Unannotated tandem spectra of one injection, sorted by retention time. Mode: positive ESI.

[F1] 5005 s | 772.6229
{184.0042, 100}
{755.1807, 15}
{713.7397, 14}
{729.5398, 12}
{712.4272, 11}
{754.2914, 9}
{736.4608, 7}
{749.9888, 6}
{489.4763, 4}
{730.6447, 4}
{617.2846, 3}
{742.6215, 3}
{675.1299, 3}
{184.9861, 3}

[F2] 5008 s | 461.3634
{443.3754, 100}
{444.3301, 64}
{401.0883, 52}
{289.2374, 46}
{403.2655, 34}
{155.1477, 30}
{303.1453, 28}
{452.4936, 20}
{402.1471, 19}
{459.3083, 19}
{141.1330, 18}
{373.4200, 15}
{307.2501, 14}
{387.1922, 13}

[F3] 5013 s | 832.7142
{184.0065, 100}
{814.8015, 9}
{185.1021, 8}
{773.5565, 5}
{355.0972, 4}
{815.5895, 4}
{594.5026, 4}
{745.4948, 3}
{772.5986, 3}
{649.9034, 2}
{774.7612, 2}
{547.4330, 2}
{647.5743, 2}

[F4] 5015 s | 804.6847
{184.0823, 100}
{804.6803, 46}
{786.5717, 18}
{745.6394, 7}
{663.5875, 7}
{787.7227, 6}
{591.4141, 5}
{761.6475, 4}
{795.7170, 4}
{744.5486, 3}
{658.6896, 2}
{521.0574, 2}
{185.0328, 2}
{748.6298, 2}

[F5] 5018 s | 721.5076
{184.0545, 100}
{703.1517, 33}
{594.4293, 22}
{689.4222, 21}
{704.1338, 14}
{437.4095, 13}
{465.3576, 11}
{533.4772, 11}
{397.2743, 10}
{311.3199, 8}
{511.3011, 7}
{534.5131, 7}
{669.0787, 7}
{685.5670, 7}

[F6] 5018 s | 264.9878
{222.9768, 100}
{223.9783, 53}
{264.9872, 47}
{224.9790, 18}
{221.9928, 8}
{247.9720, 3}

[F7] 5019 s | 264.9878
{247.2145, 100}
{205.1549, 14}
{246.1833, 13}
{207.0938, 13}
{229.1878, 12}
{223.1092, 12}
{181.0648, 10}
{221.1491, 10}
{219.2177, 8}
{192.1768, 6}
{165.2114, 6}
{247.9497, 6}
{177.0428, 5}
{237.2106, 5}

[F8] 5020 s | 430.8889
{320.8539, 100}
{318.8577, 46}
{208.9221, 9}
{210.9070, 6}
{413.3242, 4}
{412.3904, 2}

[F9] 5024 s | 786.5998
{183.9889, 100}
{768.3660, 16}
{769.5620, 13}
{727.6244, 8}
{726.5032, 4}
{728.5356, 3}
{770.8113, 3}
{686.9948, 2}
{503.1880, 2}

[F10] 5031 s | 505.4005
{487.3787, 100}
{488.3827, 30}
{445.2375, 30}
{496.8107, 20}
{447.3840, 12}
{469.4131, 10}
{459.1672, 9}
{463.3491, 7}
{461.5009, 6}
{499.5014, 5}
{489.1979, 5}
{470.9667, 5}
{446.1706, 5}
{462.6995, 4}

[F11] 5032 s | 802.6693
{183.9710, 100}
{784.7170, 6}
{759.6216, 5}
{785.7156, 5}
{784.0970, 4}
{546.4283, 3}
{742.2715, 3}
{773.0314, 2}
{767.8130, 2}

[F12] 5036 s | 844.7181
{184.0002, 100}
{785.7297, 36}
{826.7982, 32}
{659.6848, 29}
{588.4642, 8}
{835.7666, 7}
{703.9719, 7}
{800.5685, 6}
{809.7467, 6}
{464.4513, 5}
{784.3597, 5}
{580.6185, 5}
{817.2903, 5}
{770.4575, 4}

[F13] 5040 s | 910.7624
{851.7130, 100}
{825.7588, 81}
{852.7941, 72}
{850.8187, 64}
{184.0344, 61}
{892.8506, 52}
{627.6421, 45}
{626.5922, 34}
{893.7218, 26}
{625.6686, 24}
{628.4756, 22}
{599.6581, 20}
{727.7236, 14}
{650.6633, 13}

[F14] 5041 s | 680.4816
{624.5825, 100}
{637.9669, 69}
{663.1798, 42}
{622.0531, 31}
{636.1227, 31}
{492.5706, 30}
{620.1972, 29}
{638.6374, 27}
{434.3371, 27}
{568.5262, 26}
{623.9163, 26}
{653.2064, 24}
{307.0436, 20}
{583.0908, 19}

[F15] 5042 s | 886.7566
{183.9805, 100}
{868.5139, 21}
{184.9792, 21}
{826.5883, 18}
{869.6354, 16}
{828.7645, 14}
{827.6980, 8}
{855.5122, 6}
{630.2968, 6}
{842.5093, 5}
{787.8313, 5}
{186.0158, 4}
{549.6519, 4}
{812.5421, 4}

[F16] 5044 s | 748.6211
{184.0092, 100}
{730.5983, 26}
{729.9561, 11}
{185.1056, 9}
{691.6259, 9}
{739.2886, 8}
{704.2069, 8}
{705.5693, 8}
{731.2893, 6}
{688.4530, 6}
{690.2990, 6}
{483.3860, 4}
{492.4774, 4}
{564.5502, 4}

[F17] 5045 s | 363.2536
{302.9792, 100}
{247.0930, 84}
{345.1830, 75}
{346.1906, 25}
{305.1060, 23}
{307.1673, 15}
{265.2100, 14}
{149.0259, 13}
{321.1636, 13}
{319.2054, 12}
{303.9696, 11}
{317.2792, 8}
{327.2461, 6}
{195.1857, 6}

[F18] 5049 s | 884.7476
{183.9730, 100}
{866.5653, 7}
{824.7384, 5}
{825.7190, 4}
{628.0651, 4}
{601.6587, 3}
{602.4539, 2}
{867.5410, 2}

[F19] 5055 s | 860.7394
{183.9545, 100}
{185.0556, 26}
{843.0770, 20}
{843.7190, 18}
{801.5527, 13}
{773.5201, 12}
{842.0731, 8}
{186.1335, 7}
{800.3707, 6}
{595.5195, 6}
{816.5005, 6}
{563.7334, 6}
{604.4342, 6}
{736.7223, 5}

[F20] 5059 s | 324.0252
{263.9975, 100}
{265.0035, 64}
{305.3391, 35}
{306.3024, 32}
{282.1681, 13}
{277.2342, 9}
{268.2362, 8}
{307.2647, 6}
{169.1588, 6}
{309.2031, 6}
{223.8622, 4}
{207.2609, 4}
{310.0989, 4}
{292.2608, 4}

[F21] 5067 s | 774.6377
{184.0200, 100}
{731.5929, 25}
{756.5424, 13}
{757.6754, 7}
{714.6350, 6}
{633.5616, 5}
{185.2166, 4}
{738.7515, 3}
{742.5886, 3}
{510.6841, 2}

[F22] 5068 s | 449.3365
{431.3127, 100}
{389.1419, 73}
{432.3397, 39}
{291.1858, 24}
{390.4243, 23}
{391.1350, 21}
{141.1359, 15}
{413.2690, 13}
{406.0966, 11}
{405.2578, 11}
{403.4557, 11}
{290.2793, 10}
{365.1529, 10}
{281.2232, 10}

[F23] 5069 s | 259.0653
{241.2202, 100}
{240.2447, 50}
{199.1430, 41}
{217.1494, 33}
{90.1181, 17}
{159.2084, 17}
{231.1974, 16}
{242.0906, 16}
{213.1382, 14}
{156.9209, 14}
{172.2037, 13}
{198.2156, 13}
{165.1251, 12}
{230.1532, 12}

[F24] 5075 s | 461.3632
{461.3642, 100}
{443.2641, 45}
{444.3590, 22}
{303.1823, 14}
{403.2937, 14}
{289.0869, 13}
{401.1332, 12}
{402.3831, 11}
{141.0902, 7}
{426.4438, 7}
{404.2485, 6}
{459.2497, 5}
{445.2828, 5}
{384.3482, 5}

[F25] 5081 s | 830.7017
{183.9967, 100}
{813.1860, 3}
{812.2098, 2}

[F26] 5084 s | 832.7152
{184.0015, 100}
{773.5442, 7}
{185.0329, 5}
{814.8168, 4}
{745.4368, 4}
{814.0692, 3}
{823.7875, 3}
{734.6400, 2}
{815.6530, 2}

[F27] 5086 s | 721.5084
{184.0547, 100}
{703.6062, 41}
{702.8579, 27}
{597.6149, 25}
{533.4484, 21}
{661.5798, 20}
{437.2187, 18}
{465.3268, 16}
{594.4587, 16}
{678.1273, 15}
{706.1729, 12}
{377.0331, 10}
{680.0089, 10}
{689.4655, 9}

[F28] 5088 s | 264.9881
{222.9767, 100}
{264.9871, 79}
{223.9782, 49}
{224.9789, 14}
{221.9927, 9}
{247.9722, 4}

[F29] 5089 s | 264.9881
{247.1945, 100}
{219.1809, 17}
{246.2714, 16}
{236.2757, 14}
{205.1452, 12}
{181.1321, 11}
{149.1013, 11}
{248.1351, 10}
{229.1906, 9}
{207.0540, 8}
{222.0947, 8}
{204.1831, 7}
{218.1216, 6}
{194.1978, 4}

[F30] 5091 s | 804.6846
{183.9559, 100}
{786.5764, 13}
{591.4479, 7}
{787.5410, 7}
{745.4751, 5}
{663.5481, 4}
{184.9845, 4}
{566.4374, 3}
{795.6743, 2}
{621.4433, 2}
{619.6588, 2}

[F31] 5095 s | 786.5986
{183.9931, 100}
{768.5613, 24}
{727.5054, 12}
{769.6005, 11}
{726.5068, 10}
{504.3637, 5}
{765.2960, 4}
{728.4204, 3}
{395.4125, 3}
{712.4540, 3}
{725.3643, 3}
{184.9999, 2}
{448.3720, 2}
{572.5151, 2}

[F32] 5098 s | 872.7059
{183.9915, 100}
{855.4124, 46}
{687.6152, 27}
{813.5266, 19}
{812.5127, 12}
{814.5664, 11}
{464.3398, 10}
{749.8322, 10}
{617.4789, 8}
{490.4629, 8}
{184.8839, 7}
{748.7979, 7}
{856.2566, 7}
{798.3296, 6}

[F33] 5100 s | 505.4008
{487.3369, 100}
{445.1707, 49}
{488.2829, 46}
{496.6642, 24}
{447.2971, 24}
{379.3220, 10}
{469.3629, 9}
{429.0717, 7}
{459.3775, 7}
{405.3793, 6}
{462.2624, 6}
{349.1050, 6}
{449.3350, 6}
{489.2325, 5}

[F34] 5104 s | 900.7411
{184.0580, 100}
{841.6919, 95}
{883.7711, 69}
{601.6117, 39}
{882.7841, 35}
{840.7196, 16}
{603.8583, 15}
{865.9062, 11}
{520.5179, 11}
{464.3812, 10}
{184.9322, 9}
{857.8164, 9}
{621.6747, 8}
{843.0011, 8}

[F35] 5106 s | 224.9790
{207.1525, 100}
{165.2055, 75}
{196.1177, 48}
{149.1082, 47}
{179.0736, 34}
{165.9494, 14}

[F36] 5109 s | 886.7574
{886.7454, 100}
{184.0186, 79}
{868.7382, 18}
{826.7466, 14}
{185.0262, 13}
{869.7422, 10}
{186.0953, 8}
{630.5126, 6}
{867.9691, 5}
{877.6637, 5}
{602.6124, 5}
{478.4206, 5}
{601.5448, 5}
{850.5234, 5}

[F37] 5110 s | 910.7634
{851.7570, 100}
{825.7039, 82}
{184.0486, 81}
{852.7773, 68}
{850.7266, 65}
{892.2928, 59}
{627.5333, 46}
{628.5084, 45}
{893.1293, 35}
{823.7480, 33}
{504.4445, 29}
{626.5106, 25}
{599.5898, 24}
{893.7317, 24}

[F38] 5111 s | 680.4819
{662.4513, 100}
{624.5036, 95}
{623.8218, 69}
{620.4208, 65}
{663.3032, 44}
{675.3026, 42}
{622.2749, 37}
{644.4577, 31}
{657.7802, 30}
{658.7361, 27}
{584.3764, 26}
{635.4342, 25}
{632.5131, 24}
{568.3482, 23}

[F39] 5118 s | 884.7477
{183.9989, 100}
{824.6272, 7}
{867.4611, 5}
{866.4923, 5}
{825.7117, 4}
{628.6088, 3}
{797.6506, 3}
{799.4923, 2}
{184.8613, 2}
{826.7305, 2}

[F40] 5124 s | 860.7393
{183.9817, 100}
{185.0532, 28}
{842.9919, 21}
{800.7423, 13}
{842.2301, 11}
{801.6433, 10}
{186.0586, 8}
{773.6396, 7}
{844.5859, 6}
{813.0955, 5}
{578.3933, 5}
{824.7474, 5}
{828.6693, 4}
{776.1036, 4}

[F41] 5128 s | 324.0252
{263.9286, 100}
{264.9139, 71}
{306.1545, 27}
{307.0760, 13}
{266.0243, 12}
{305.2282, 11}
{281.0490, 6}
{289.2241, 6}
{280.0735, 6}
{218.1736, 4}
{251.2054, 4}
{273.0327, 3}
{209.9050, 2}
{171.1245, 2}

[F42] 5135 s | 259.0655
{259.0652, 100}
{217.0179, 13}
{114.9136, 6}
{156.9606, 5}
{116.9681, 1}
{121.0281, 1}
{172.9544, 1}
{175.1131, 1}
{99.9300, 1}
{222.1316, 1}
{230.2479, 1}
{217.0650, 1}
{134.0814, 1}
{124.0774, 1}

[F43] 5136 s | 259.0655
{241.1959, 100}
{217.0425, 91}
{199.0542, 26}
{242.1813, 23}
{215.0483, 23}
{216.0668, 19}
{201.1725, 17}
{135.1240, 12}
{170.1526, 10}
{137.1433, 9}
{230.2806, 9}
{157.0510, 8}
{149.0659, 7}
{206.2420, 7}

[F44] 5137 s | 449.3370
{431.4071, 100}
{389.1423, 32}
{391.2140, 22}
{432.3691, 16}
{291.2081, 16}
{390.3006, 10}
{290.1603, 9}
{393.2620, 9}
{142.1883, 8}
{392.2984, 7}
{408.1028, 7}
{407.1327, 7}
{406.1705, 7}
{387.3123, 6}

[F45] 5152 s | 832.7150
{183.9673, 100}
{184.9094, 6}
{773.5815, 5}
{814.7554, 4}
{594.5414, 4}
{772.4697, 3}
{814.0699, 3}
{186.0142, 2}
{789.6165, 2}
{815.6078, 2}
{823.6793, 2}
{774.6011, 2}

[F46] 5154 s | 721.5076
{184.0759, 100}
{703.0745, 78}
{661.5118, 35}
{662.9781, 22}
{703.8903, 19}
{597.6848, 16}
{647.3267, 15}
{704.8154, 15}
{538.6778, 14}
{185.0146, 11}
{533.5599, 11}
{545.2032, 10}
{643.1654, 10}
{604.7191, 9}

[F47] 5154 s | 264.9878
{222.9766, 100}
{264.9871, 79}
{223.9781, 52}
{224.9789, 17}
{221.9925, 8}
{247.9720, 5}

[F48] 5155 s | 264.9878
{247.1787, 100}
{246.2571, 17}
{219.1692, 14}
{207.0092, 13}
{221.2219, 13}
{205.1334, 12}
{175.1700, 9}
{167.1850, 9}
{181.1125, 8}
{206.0497, 7}
{209.0991, 7}
{191.1720, 7}
{223.1495, 7}
{136.0939, 7}

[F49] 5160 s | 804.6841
{183.9828, 100}
{786.6599, 15}
{745.5760, 15}
{591.4977, 10}
{761.5753, 9}
{566.5762, 8}
{744.4626, 7}
{184.9321, 7}
{663.6580, 6}
{787.5488, 5}
{621.7556, 5}
{186.1111, 4}
{700.5486, 3}
{616.5743, 3}

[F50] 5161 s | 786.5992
{183.9941, 100}
{768.5952, 16}
{769.4546, 10}
{727.5787, 7}
{726.6776, 5}
{754.2522, 4}
{504.3797, 3}
{699.6322, 3}
{184.9326, 3}
{728.3817, 3}

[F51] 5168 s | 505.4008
{487.3593, 100}
{445.2435, 46}
{447.3004, 27}
{488.3105, 22}
{417.2478, 15}
{469.3245, 14}
{463.2409, 13}
{496.2386, 10}
{496.8932, 9}
{459.6864, 9}
{441.8086, 8}
{460.4728, 8}
{477.4382, 8}
{377.2963, 7}

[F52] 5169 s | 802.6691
{183.9960, 100}
{784.4799, 9}
{546.4691, 6}
{744.5414, 3}
{785.4377, 3}
{574.5352, 3}
{781.9307, 2}
{185.0785, 2}

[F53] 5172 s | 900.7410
{183.9523, 100}
{841.6389, 98}
{883.6708, 56}
{882.5745, 44}
{601.5823, 31}
{840.5160, 24}
{603.6287, 21}
{621.5149, 14}
{715.9185, 13}
{842.6971, 12}
{629.7082, 10}
{865.9110, 9}
{520.3079, 9}
{492.2832, 9}

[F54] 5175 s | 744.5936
{684.7444, 100}
{725.8297, 95}
{184.0548, 91}
{726.5706, 90}
{683.8341, 53}
{727.3208, 52}
{685.6500, 40}
{715.5848, 37}
{563.1503, 35}
{631.6097, 26}
{687.2278, 24}
{603.7999, 21}
{641.5872, 20}
{652.8373, 20}

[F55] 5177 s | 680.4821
{624.4273, 100}
{663.4539, 67}
{661.8287, 63}
{662.5402, 62}
{620.4866, 49}
{506.3176, 34}
{469.5140, 34}
{367.1888, 30}
{570.4235, 27}
{672.0909, 25}
{633.0447, 21}
{543.6903, 18}
{595.1495, 16}
{568.5566, 16}

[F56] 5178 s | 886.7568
{183.9638, 100}
{868.5548, 26}
{826.6243, 23}
{869.6638, 22}
{185.0515, 11}
{827.6157, 8}
{799.7445, 8}
{879.0623, 7}
{872.1456, 6}
{840.5735, 5}
{186.1769, 5}
{809.1504, 5}
{462.2617, 5}
{629.8511, 5}

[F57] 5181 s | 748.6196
{184.0630, 100}
{729.7941, 37}
{730.6426, 37}
{687.6848, 16}
{705.4473, 16}
{185.0068, 13}
{565.5873, 12}
{690.1768, 12}
{653.1414, 12}
{712.2219, 12}
{731.5208, 11}
{701.2297, 11}
{736.1924, 11}
{704.7198, 10}

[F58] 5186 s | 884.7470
{183.9737, 100}
{867.4673, 5}
{825.7146, 5}
{824.5244, 5}
{600.6616, 4}
{866.2064, 3}
{601.6427, 3}
{599.6613, 3}
{826.8204, 3}
{184.9107, 2}
{627.5625, 2}
{799.8817, 2}

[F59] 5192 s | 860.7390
{183.9654, 100}
{184.9995, 18}
{843.6169, 13}
{186.0238, 12}
{801.5712, 11}
{842.6312, 8}
{773.5328, 6}
{803.0463, 5}
{596.6283, 4}
{802.3427, 4}
{817.5643, 3}
{824.4778, 3}
{816.8210, 3}
{578.3934, 3}

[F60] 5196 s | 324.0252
{264.0337, 100}
{265.0381, 38}
{305.3249, 29}
{306.2334, 25}
{268.1189, 5}
{236.2728, 4}
{155.1700, 4}
{281.0464, 3}
{212.0074, 3}
{265.9029, 3}
{307.9815, 3}
{244.0200, 2}
{277.1462, 2}
{282.0045, 2}

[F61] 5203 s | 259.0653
{241.1866, 100}
{217.0665, 54}
{199.0331, 40}
{242.0999, 28}
{203.1509, 26}
{157.0442, 22}
{213.0669, 21}
{231.2145, 19}
{135.0697, 17}
{185.1213, 11}
{145.1852, 8}
{172.2113, 8}
{95.1194, 8}
{240.2806, 7}

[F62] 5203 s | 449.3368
{431.3189, 100}
{389.0216, 45}
{391.0247, 33}
{432.2461, 28}
{290.1069, 15}
{291.2257, 13}
{413.3624, 13}
{141.1554, 12}
{142.1558, 11}
{419.0777, 10}
{406.9356, 9}
{390.2256, 8}
{337.1631, 6}
{321.2743, 6}

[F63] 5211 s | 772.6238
{184.0049, 100}
{729.4948, 37}
{754.7852, 12}
{754.1425, 10}
{755.6622, 9}
{712.4412, 6}
{713.5620, 5}
{714.5076, 4}
{184.9971, 3}
{687.7208, 3}
{504.3157, 3}
{726.6859, 3}
{631.4907, 3}
{698.6221, 2}

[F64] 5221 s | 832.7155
{183.9656, 100}
{773.5155, 6}
{772.4706, 6}
{184.9723, 6}
{814.6410, 5}
{774.7014, 3}
{549.5542, 2}

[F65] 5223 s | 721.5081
{183.9859, 100}
{702.8446, 19}
{465.4702, 13}
{678.5024, 12}
{662.5470, 11}
{533.3491, 11}
{703.6754, 11}
{712.0044, 11}
{639.2775, 10}
{675.6810, 9}
{676.4314, 9}
{573.3469, 9}
{632.6989, 9}
{507.4608, 8}

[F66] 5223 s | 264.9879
{222.9767, 100}
{264.9871, 81}
{223.9782, 54}
{224.9788, 17}
{221.9927, 8}
{247.9722, 4}

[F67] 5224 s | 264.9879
{247.1714, 100}
{246.2169, 29}
{205.0577, 18}
{221.2624, 11}
{209.1606, 10}
{206.9926, 9}
{177.1154, 9}
{222.0742, 8}
{204.2420, 8}
{137.0973, 7}
{193.0469, 6}
{237.1430, 6}
{168.1068, 5}
{189.0385, 4}

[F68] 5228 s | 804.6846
{183.9646, 100}
{745.4692, 12}
{787.5986, 10}
{591.4352, 9}
{786.5287, 9}
{744.5394, 7}
{663.6370, 4}
{184.9892, 4}
{548.8981, 3}
{520.4266, 2}
{776.4739, 2}
{547.3622, 2}
{760.6377, 2}
{186.1079, 2}

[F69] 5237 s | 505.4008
{487.3391, 100}
{445.2854, 29}
{488.2885, 27}
{496.7014, 24}
{417.3677, 11}
{460.9743, 11}
{469.4113, 10}
{447.3345, 8}
{431.2009, 6}
{459.2769, 6}
{428.3806, 6}
{463.2419, 6}
{422.9326, 6}
{489.2579, 5}

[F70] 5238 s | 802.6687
{183.9803, 100}
{785.2863, 8}
{784.3762, 7}
{743.6542, 4}
{742.5446, 4}
{759.6479, 3}
{785.9276, 3}
{574.7079, 3}
{184.8700, 3}
{661.6952, 3}
{766.3124, 2}

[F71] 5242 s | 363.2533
{345.2697, 100}
{302.9691, 81}
{247.0823, 70}
{305.0284, 23}
{307.1525, 16}
{346.2498, 15}
{265.1516, 12}
{195.1068, 11}
{319.1398, 10}
{327.3372, 9}
{321.1179, 9}
{149.0615, 9}
{303.9307, 8}
{257.2034, 7}

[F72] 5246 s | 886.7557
{183.9808, 100}
{868.6090, 39}
{869.6978, 16}
{185.0066, 14}
{826.2251, 11}
{630.3545, 11}
{827.0490, 9}
{877.6077, 8}
{801.5919, 7}
{844.1456, 6}
{699.3669, 6}
{784.5410, 5}
{604.3531, 5}
{587.5304, 5}

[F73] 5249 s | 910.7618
{851.7622, 100}
{825.5912, 69}
{850.6575, 53}
{184.1202, 51}
{892.8248, 49}
{852.7916, 38}
{627.6145, 27}
{893.7842, 18}
{892.1190, 16}
{628.5863, 14}
{823.6403, 14}
{625.4607, 10}
{847.5046, 9}
{868.5928, 9}

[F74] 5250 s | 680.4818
{680.4791, 100}
{624.3901, 14}
{663.3326, 11}
{620.3953, 7}
{608.7803, 6}
{673.2986, 5}
{568.2231, 4}
{594.9283, 4}
{378.3641, 4}
{637.9403, 4}
{455.6881, 3}
{304.2160, 3}
{329.2089, 3}
{553.6707, 2}

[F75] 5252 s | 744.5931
{725.7018, 100}
{726.5392, 92}
{684.6526, 69}
{183.9796, 60}
{685.5930, 47}
{659.2108, 25}
{642.5887, 17}
{576.1702, 17}
{599.3898, 15}
{727.4283, 14}
{686.7180, 12}
{621.8981, 10}
{339.1780, 10}
{699.9229, 10}

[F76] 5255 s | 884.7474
{183.9646, 100}
{866.9211, 8}
{824.6255, 5}
{825.7683, 4}
{866.0680, 3}
{701.6903, 3}
{628.5636, 3}
{875.3881, 3}
{810.7645, 2}
{867.8684, 2}
{184.9279, 2}

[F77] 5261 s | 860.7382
{183.9833, 100}
{842.6990, 24}
{185.0408, 23}
{773.5479, 19}
{843.7327, 15}
{185.9968, 11}
{801.6578, 11}
{800.7145, 9}
{675.7295, 7}
{851.4337, 5}
{478.3132, 5}
{802.6715, 5}
{731.0719, 5}
{814.7410, 5}

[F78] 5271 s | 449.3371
{431.2695, 100}
{389.0002, 54}
{432.2131, 37}
{391.0883, 29}
{291.2398, 18}
{389.9730, 16}
{407.0967, 14}
{348.7990, 14}
{290.2054, 13}
{387.3473, 12}
{309.2281, 11}
{413.1627, 11}
{406.1372, 10}
{408.2671, 10}

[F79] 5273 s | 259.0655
{241.0660, 100}
{217.1133, 75}
{215.2287, 75}
{199.2077, 73}
{240.3023, 62}
{242.1270, 51}
{157.0495, 36}
{202.2111, 29}
{216.2128, 29}
{231.2509, 28}
{159.0753, 25}
{155.1522, 16}
{175.1244, 15}
{177.2150, 14}

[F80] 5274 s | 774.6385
{184.0173, 100}
{731.5671, 20}
{756.5962, 10}
{757.5240, 5}
{714.5411, 4}
{633.5828, 4}
{738.7739, 4}
{716.5396, 3}
{651.6334, 3}
{728.5884, 3}
{390.3434, 2}
{746.0909, 2}
{510.6140, 2}

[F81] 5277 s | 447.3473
{289.0609, 100}
{141.0537, 63}
{307.1015, 32}
{429.2425, 12}
{148.9684, 7}
{387.1360, 6}
{430.1459, 6}
{389.1125, 5}
{388.2901, 4}
{403.3674, 3}
{431.0849, 2}
{361.9792, 2}

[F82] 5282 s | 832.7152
{183.9993, 100}
{814.7809, 6}
{185.0067, 6}
{773.5254, 4}
{815.7627, 3}
{649.7944, 3}
{745.5400, 2}
{775.1178, 2}
{594.5447, 2}

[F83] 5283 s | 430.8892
{320.8965, 100}
{318.9181, 49}
{208.8973, 9}
{210.9297, 5}
{413.2911, 5}
{412.3205, 2}

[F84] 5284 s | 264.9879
{222.9765, 100}
{264.9869, 78}
{223.9781, 46}
{224.9788, 13}
{221.9925, 8}
{247.9720, 4}

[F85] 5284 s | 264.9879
{247.2573, 100}
{181.1269, 23}
{246.3043, 22}
{191.2440, 12}
{207.1890, 12}
{237.1925, 12}
{209.0092, 10}
{222.2667, 9}
{223.2057, 9}
{218.1556, 9}
{205.0974, 8}
{135.1560, 7}
{153.0433, 7}
{248.1529, 6}

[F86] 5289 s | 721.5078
{184.0731, 100}
{703.5162, 43}
{677.3292, 28}
{595.4843, 22}
{663.3279, 19}
{704.5598, 12}
{594.6381, 11}
{660.9008, 11}
{623.4773, 10}
{463.8192, 10}
{499.2270, 10}
{511.5210, 10}
{533.5226, 9}
{678.5753, 9}

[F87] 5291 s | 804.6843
{184.0173, 100}
{786.6089, 17}
{745.5541, 15}
{787.5298, 13}
{761.5052, 12}
{185.0711, 9}
{591.4520, 9}
{744.4785, 7}
{663.6106, 5}
{762.9855, 3}
{772.7965, 3}
{437.2109, 3}
{647.1907, 3}
{630.5924, 2}

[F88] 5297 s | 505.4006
{487.4171, 100}
{445.2758, 39}
{488.3903, 35}
{447.3254, 25}
{469.4200, 20}
{496.9893, 16}
{463.2543, 10}
{489.1479, 10}
{461.5068, 8}
{446.1772, 8}
{420.1073, 7}
{431.2741, 7}
{417.3527, 7}
{459.4875, 6}

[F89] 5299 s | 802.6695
{183.9876, 100}
{784.4952, 12}
{759.5972, 12}
{742.6279, 5}
{546.5233, 4}
{785.5121, 4}
{743.4240, 3}
{574.5178, 3}
{717.1663, 3}
{661.7184, 2}
{184.9696, 2}
{482.4207, 2}

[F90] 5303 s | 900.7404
{183.9868, 100}
{841.7656, 82}
{601.5931, 61}
{884.0629, 59}
{883.0999, 54}
{882.3768, 24}
{865.9408, 17}
{621.5531, 16}
{840.6193, 16}
{603.6139, 14}
{598.5452, 7}
{694.5212, 7}
{842.8333, 6}
{768.8228, 6}

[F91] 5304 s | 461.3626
{461.3573, 100}
{443.3279, 41}
{401.1737, 26}
{444.3666, 25}
{289.1390, 17}
{303.1380, 13}
{403.3238, 10}
{141.1723, 9}
{307.2848, 8}
{376.2549, 5}
{329.2040, 5}
{452.9151, 5}
{459.2461, 5}
{445.3075, 5}

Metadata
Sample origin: Homo sapiens
MS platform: LTQ Orbitrap Velos
Study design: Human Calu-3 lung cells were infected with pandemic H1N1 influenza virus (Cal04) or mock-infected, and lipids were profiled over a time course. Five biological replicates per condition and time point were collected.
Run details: material: cultured lung cells, lipid extract; time: 24 h; method: lipidomics LC-MS/MS, positive mode, C18 column, LTQ Orbitrap Velos; strain: Calu-3; extract: MPLEx chloroform/methanol, organic phase (lipids); treatment: mock infection
Data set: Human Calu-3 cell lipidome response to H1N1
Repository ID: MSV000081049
